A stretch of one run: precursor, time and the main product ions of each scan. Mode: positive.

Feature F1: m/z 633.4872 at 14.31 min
121.1002 4
135.1139 4
153.1371 4
160.1078 4
175.1486 5
203.1735 3
233.1600 3
249.2226 4
255.2042 3
264.2784 5
305.2446 4
307.3037 3
309.2803 3
324.2155 5
325.2113 3
327.1492 4
345.2744 5
357.0763 3
377.3305 3
405.2856 4
447.2051 3
531.4446 5
569.5085 5
585.9690 3
603.3977 3
613.5195 5
615.5396 11
616.6432 4
628.5179 4
629.4932 4
630.3474 4
630.5143 20
631.4186 7
631.4594 6
631.5306 40
633.4839 100

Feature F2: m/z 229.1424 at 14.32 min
119.9722 4
145.9365 11
145.9539 7
163.9615 11
165.9594 6
181.9813 10
186.9828 14
189.1066 8
229.1402 100

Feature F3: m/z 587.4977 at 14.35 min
121.0973 4
163.1452 4
171.1147 3
181.1587 4
215.1823 3
223.1338 6
237.1899 3
261.2527 3
263.1614 5
263.2696 3
264.1719 3
276.2157 3
282.0223 5
285.3096 5
307.2670 5
314.2695 3
335.2914 3
390.3360 3
441.3594 3
447.3782 4
459.3863 4
472.4079 3
491.4323 4
525.4733 3
526.4758 3
543.4903 4
553.5122 3
571.5147 5
572.4625 3
572.5115 6
580.2310 4
584.3225 4
585.3429 3
585.4901 22
585.5685 9
587.4997 100

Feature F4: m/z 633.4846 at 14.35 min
111.1188 6
121.1001 5
123.1163 10
145.0189 5
174.1324 4
186.1285 5
227.1018 9
227.2115 9
242.1245 6
251.1808 5
267.1318 15
297.1334 5
321.2393 6
324.1914 6
325.2151 5
326.2177 5
326.2462 7
330.2508 8
347.2479 5
367.2730 5
369.2323 5
385.3414 5
409.7466 5
435.3938 5
542.4934 4
552.0977 7
565.4489 8
568.4710 4
615.4268 6
615.5396 7
629.5270 9
630.5203 38
631.3869 6
631.4661 19
631.5280 69
633.4830 100

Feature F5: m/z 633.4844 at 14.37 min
95.0602 3
101.0721 4
109.0989 4
149.1252 3
155.0063 5
236.2275 4
245.2199 3
275.2741 3
279.2252 3
307.2643 6
312.2650 4
323.9008 3
324.2026 10
325.2072 3
330.2520 4
331.2404 3
357.3518 3
367.1931 3
377.2113 3
429.7858 3
450.3015 3
461.4038 3
488.4223 3
493.4748 4
558.0957 3
565.4543 6
584.4193 4
591.4907 3
613.5200 7
615.5216 6
629.4928 5
630.5168 16
630.7629 3
631.4544 10
631.5220 46
633.4874 100

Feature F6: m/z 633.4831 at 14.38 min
85.0746 4
101.0687 4
131.0046 4
134.1711 4
137.1237 5
195.1416 4
195.1783 5
227.1064 9
241.1150 4
251.1999 4
253.1183 7
264.2632 4
265.2685 4
267.1325 11
268.1330 4
297.2195 4
307.2605 9
327.2250 3
356.2164 6
406.3893 4
408.1834 4
531.4446 4
585.4042 4
587.4878 4
587.5201 4
593.3869 4
613.5106 4
615.5302 6
616.5010 4
629.4730 6
630.5139 30
631.1838 4
631.4096 8
631.4647 17
631.5278 54
633.4841 100

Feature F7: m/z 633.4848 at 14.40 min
101.0741 3
139.1181 4
217.1965 3
227.1067 4
241.1243 5
267.1317 3
267.2158 3
269.1541 4
281.1507 3
283.2796 3
307.2688 4
322.2779 3
323.2939 4
324.2017 14
326.2193 15
329.2469 3
346.2714 3
405.3720 3
419.3502 3
431.3975 9
505.2137 3
538.5372 3
539.4367 3
544.4641 4
571.5152 3
573.5298 3
587.5000 3
590.5289 4
593.4664 3
621.7599 3
630.5135 17
631.3765 4
631.4177 3
631.5217 50
631.5943 3
633.4850 100

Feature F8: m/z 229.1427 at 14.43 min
90.9764 5
119.9768 7
129.9669 5
142.9912 9
163.9634 7
184.0728 5
211.1238 11
229.1419 100

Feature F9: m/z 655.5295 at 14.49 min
653.5118 71
655.5283 100

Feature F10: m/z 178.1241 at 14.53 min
91.0552 16
119.0448 11
161.1081 10
178.1243 100

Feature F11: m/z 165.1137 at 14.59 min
83.0583 95
118.9662 31
119.9774 59
120.1129 40
123.0873 33
124.0853 100
125.0889 76
147.0843 27
148.0847 33
149.0948 20

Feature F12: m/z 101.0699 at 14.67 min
79.9938 3
89.0001 9
98.0067 34
101.0701 100

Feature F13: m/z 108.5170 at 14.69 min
77.9966 17
86.0061 27
87.0038 100
96.0099 43
97.9480 13
98.0128 78
105.0146 34
106.0127 59

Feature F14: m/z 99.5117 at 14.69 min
74.9369 11
76.9305 4
87.0039 6
88.0037 63
89.0014 9
90.9489 5
96.0097 8
97.0086 100
98.0074 21

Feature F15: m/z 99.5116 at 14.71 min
74.9344 7
81.9658 6
87.0028 62
88.0043 67
90.9475 5
91.0049 4
96.0095 17
97.0083 100
97.0298 6
98.0069 55

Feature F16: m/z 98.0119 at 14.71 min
77.9994 6
79.0002 16
87.0041 40
88.0031 100
90.9448 6
92.9475 7
96.0069 56

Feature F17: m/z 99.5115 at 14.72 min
74.9399 7
77.9944 5
78.9994 5
87.0024 43
88.0032 66
89.0010 8
90.9437 4
91.0089 5
92.9459 6
96.0093 35
97.0085 100
97.0270 14
98.0060 24

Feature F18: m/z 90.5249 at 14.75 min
77.9979 21
79.0182 15
79.9942 6
87.0035 100
88.0037 31
88.0226 32
89.0104 5

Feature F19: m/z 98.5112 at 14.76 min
77.9987 20
78.9967 34
87.0045 62
88.0023 54
92.9487 12
95.0137 39
96.0061 100
96.1049 16
97.0103 79

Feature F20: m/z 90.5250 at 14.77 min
77.9975 7
79.0161 15
87.0033 100
88.0040 19
88.0224 26

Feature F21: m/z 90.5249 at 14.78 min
77.9994 12
86.0177 5
87.0029 100
87.0522 7
88.0038 27
88.0235 12

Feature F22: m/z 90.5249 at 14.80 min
79.0168 19
87.0031 100
88.0022 10
88.0220 9

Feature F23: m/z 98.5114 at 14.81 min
86.0044 15
87.0036 100
88.0020 15
89.0076 5
90.0148 14
90.9463 15
96.0102 53
97.0084 35

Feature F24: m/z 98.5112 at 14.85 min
86.0037 5
87.0026 100
90.9431 5
96.0085 67
97.0081 18

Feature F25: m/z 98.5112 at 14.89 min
77.9978 8
87.0025 100
95.0108 6
96.0081 89

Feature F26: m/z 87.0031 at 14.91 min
75.0100 44
77.0004 100
80.0167 43
81.9993 20
84.0140 81
85.0040 32
87.0036 62

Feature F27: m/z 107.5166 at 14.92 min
76.9990 6
77.9990 8
79.0090 11
79.9391 8
81.0299 5
84.0139 20
86.0057 52
87.0029 21
93.0192 100
95.0126 28
97.0297 10
97.9506 8
98.0127 7
99.0175 13

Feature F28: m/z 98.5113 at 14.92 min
77.9955 11
86.0063 6
87.0028 100
90.9446 4
95.0089 7
96.0085 73
97.0091 4

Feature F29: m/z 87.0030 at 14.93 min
76.9973 38
78.0005 42
81.9988 40
84.0155 100
87.0017 27

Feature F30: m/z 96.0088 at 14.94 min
77.9984 12
86.0064 4
87.0032 100
90.9487 8
96.0080 48

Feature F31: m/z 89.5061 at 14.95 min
74.9357 9
77.0000 4
77.9961 4
81.9359 9
86.0053 18
87.0029 100
88.0048 7

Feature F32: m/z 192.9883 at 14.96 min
90.9465 6
98.9757 4
102.9475 5
130.9649 7
131.0025 7
131.9550 5
132.9592 8
135.0425 7
146.9751 14
148.9903 16
149.9630 7
150.9678 10
153.9770 7
162.9891 8
164.9849 100
167.0240 4
167.9523 4
167.9772 5
171.9922 9
174.9839 10

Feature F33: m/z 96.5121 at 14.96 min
77.9965 10
81.9358 8
84.0154 4
86.0050 21
86.9796 6
87.0029 100
90.9473 21
93.0204 6
95.0094 9

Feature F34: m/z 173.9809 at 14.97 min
74.9411 16
84.0204 14
90.9028 26
90.9462 100
100.9433 62
102.9687 17
104.0055 14
107.9505 18
111.9827 26
112.9897 14
115.9568 21
115.9797 14
116.9251 13
130.9653 14
130.9997 40
131.9283 60
131.9480 19
132.9582 63
133.9685 15
137.9626 12
141.9608 12
143.9736 15
149.0130 42
149.9601 69
150.9693 42
153.9599 13
155.9779 18
159.9474 13
160.0882 12
161.9751 15
162.9884 13
164.9848 37
166.9881 12
167.0226 20
167.9501 20
167.9687 41

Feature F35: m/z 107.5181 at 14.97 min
77.9980 14
86.0044 10
87.0032 100
90.9461 6
95.0103 6
96.0087 38
99.9484 9

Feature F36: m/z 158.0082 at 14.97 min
74.9392 9
89.9378 10
90.9478 60
91.0144 12
97.1028 7
97.9676 17
100.9422 17
108.9584 14
111.9583 8
111.9851 36
112.0035 8
113.9627 72
114.9723 10
115.9717 14
118.9445 15
118.9733 13
125.0077 12
128.0130 10
128.9505 19
131.9755 39
132.9589 100
133.9476 8
133.9919 15
134.9643 18
135.9451 28
136.9498 15
140.9581 8
141.9591 22
142.9517 18
142.9826 9
143.9933 9
146.9670 13
150.9679 63
151.9816 8
153.9574 24
155.9716 16

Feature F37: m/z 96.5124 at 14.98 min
76.9991 10
77.9973 9
86.0061 8
87.0026 100
88.0052 8
90.9470 12
93.0178 7

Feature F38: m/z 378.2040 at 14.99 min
96.0830 9
108.9707 8
126.9477 8
126.9839 10
131.9488 9
140.9680 11
140.9842 8
148.9778 9
154.9775 9
162.9983 12
165.0343 9
174.9885 12
184.9820 8
188.9133 8
206.9277 15
225.0297 9
238.0677 10
255.0071 8
258.8108 8
259.8748 10
295.0435 12
308.1422 10
309.9166 14
331.3674 9
333.0431 13
335.1639 76
337.1846 24
338.1854 20
344.8910 14
349.0202 9
352.8625 9
353.0380 8
353.1978 27
355.1909 100
356.1980 36
357.8263 9

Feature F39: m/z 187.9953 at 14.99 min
84.9608 19
98.9755 16
100.9468 16
104.9649 8
105.9353 10
116.9866 11
118.9416 40
119.9507 10
121.9692 10
123.9687 9
126.0576 8
128.9503 21
140.9943 8
145.9288 12
145.9571 16
145.9984 12
146.9617 13
147.0004 10
149.0132 8
150.0623 11
156.9658 8
156.9891 8
157.9875 14
159.0064 10
162.9915 10
163.9411 26
164.0298 14
164.9834 100
166.9880 14
169.9775 9
171.1174 9
173.9885 10
181.9479 10
182.9558 10
186.0319 8
186.1308 8

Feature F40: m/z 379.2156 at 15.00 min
81.0637 10
99.9629 9
102.9703 8
143.9790 9
165.9836 11
174.9994 13
184.9615 9
192.9972 9
196.8904 10
206.0370 13
207.0066 9
244.9350 9
270.0906 14
277.9075 9
279.8940 12
286.1870 9
300.2293 10
313.2076 17
315.3627 10
327.0357 10
334.1577 22
335.1748 10
336.1762 27
336.8490 11
337.1811 28
338.1564 13
339.2154 11
340.0608 9
342.8677 10
348.3471 11
355.1891 100
356.2052 24
357.1924 17
375.8820 9
377.1859 10
377.2636 26

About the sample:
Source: Mus musculus
Instrument: maXis
Preparation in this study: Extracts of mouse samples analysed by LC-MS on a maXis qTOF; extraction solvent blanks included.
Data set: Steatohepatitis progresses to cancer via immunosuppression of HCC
